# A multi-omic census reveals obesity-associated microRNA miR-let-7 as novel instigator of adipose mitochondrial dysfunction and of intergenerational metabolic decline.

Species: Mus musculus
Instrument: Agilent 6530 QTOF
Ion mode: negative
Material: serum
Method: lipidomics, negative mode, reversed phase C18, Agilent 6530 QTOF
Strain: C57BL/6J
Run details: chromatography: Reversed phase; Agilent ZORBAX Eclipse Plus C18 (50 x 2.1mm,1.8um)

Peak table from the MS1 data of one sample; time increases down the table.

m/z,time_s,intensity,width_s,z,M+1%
554.347,121,1.3e3,20,-,-
500.179,122,1.2e3,4,-,-
218.933,124,1.8e3,21,-,-
277.185,124,1.1e3,2,-,-
430.316,124,1.1e3,4,-,-
155.003,125,1.8e3,10,-,-
217.122,125,2.2e3,4,-,-
283.037,125,1.3e3,9,-,-
392.211,126,1.8e3,7,-,-
253.139,126,1.3e3,14,-,-
225.006,126,2.2e3,5,-,-
181.071,126,1.6e3,3,-,-
291.013,126,1.5e3,4,-,-
113.073,127,2.8e3,8,-,-
467.194,127,2.2e3,5,-,-
423.152,127,1.8e3,4,-,-
312.179,127,1.7e3,7,-,-
549.197,127,1.4e3,7,-,-
339.214,127,1.3e3,7,-,-
202.029,127,1.1e3,3,-,-
631.201,127,1.6e3,6,-,-
385.190,128,2.2e3,6,-,-
363.176,128,1.9e3,6,-,-
422.140,128,1.6e3,8,-,-
599.360,128,1.5e3,8,1,55
325.185,128,1.2e3,28,-,-
384.312,128,2.0e3,8,-,-
555.213,128,1.7e3,8,-,-
335.040,128,1.1e3,5,-,-
430.158,129,1.4e3,55,-,-
340.125,129,1.2e3,5,-,-
233.026,130,1.8e3,3,-,-
240.977,130,1.1e3,18,-,-
347.149,131,1.1e3,4,-,-
448.176,131,1.1e3,18,-,-
374.993,132,2.5e3,59,-,-
422.143,132,1.6e3,11,-,-
130.945,132,1.3e3,24,-,-
195.082,132,1.2e3,4,-,-
219.002,132,1.1e3,5,-,-
292.028,133,1.1e3,18,-,-
132.868,133,1.5e3,35,-,-
358.997,133,1.4e3,15,-,-
299.259,134,2.2e3,7,-,-
335.034,134,1.3e3,13,-,-
146.972,134,1.7e3,21,-,-
203.027,134,1.3e3,6,-,-
456.996,135,1.7e3,37,1,22
301.005,135,1.1e3,12,-,-
253.032,136,1.3e3,12,-,-
174.003,137,2.8e3,33,-,-
523.229,137,1.7e3,7,-,-
482.155,137,1.1e3,24,-,-
113.073,137,2.6e3,6,-,-
435.207,137,1.2e3,6,-,-
703.003,137,1.1e3,31,-,-
209.008,138,1.2e3,5,-,-
240.975,138,1.2e3,8,-,-
983.002,138,1.1e3,6,-,-
413.200,138,1.3e3,5,-,-
96.969,138,1.1e3,44,-,-
225.005,139,2.3e3,31,-,-
158.938,140,1.8e3,32,-,-
300.007,140,1.2e3,5,-,-
568.393,140,1.2e3,11,-,-
383.220,140,1.5e3,6,-,-
403.125,140,1.3e3,20,-,-
146.974,141,1.3e3,6,-,-
555.333,141,1.1e3,9,1,58
709.020,141,1.1e3,28,-,-
219.006,141,1.1e3,3,-,-
224.028,141,1.9e3,4,-,-
265.214,141,1.4e3,9,-,-
372.310,141,1.1e3,5,-,-
155.001,142,1.5e3,3,-,-
340.127,143,1.4e3,52,-,-
441.236,144,2.2e3,2,-,-
722.499,144,1.2e3,12,-,-
435.198,144,1.2e3,7,-,-
553.420,144,1.2e3,6,-,-
639.403,145,2.1e3,8,-,-
651.200,145,1.2e3,7,-,-
471.196,145,2.1e3,7,-,-
349.209,145,2.1e3,7,1,26
422.136,145,1.7e3,3,-,-
221.016,145,1.5e3,10,-,-
821.222,145,1.4e3,9,-,-
415.227,145,1.3e3,3,-,-
635.420,145,1.2e3,5,-,-
377.094,145,1.2e3,3,-,-
745.236,145,1.2e3,9,-,-
775.435,146,2.3e3,5,1,49
769.415,146,2.1e3,5,1,49
523.259,146,2.0e3,6,1,31
433.201,146,1.7e3,6,1,30
395.241,146,1.4e3,3,-,-
171.101,146,1.4e3,9,-,-
485.210,146,1.3e3,10,-,-
477.240,146,1.3e3,5,-,-
365.232,146,3.0e3,8,1,30
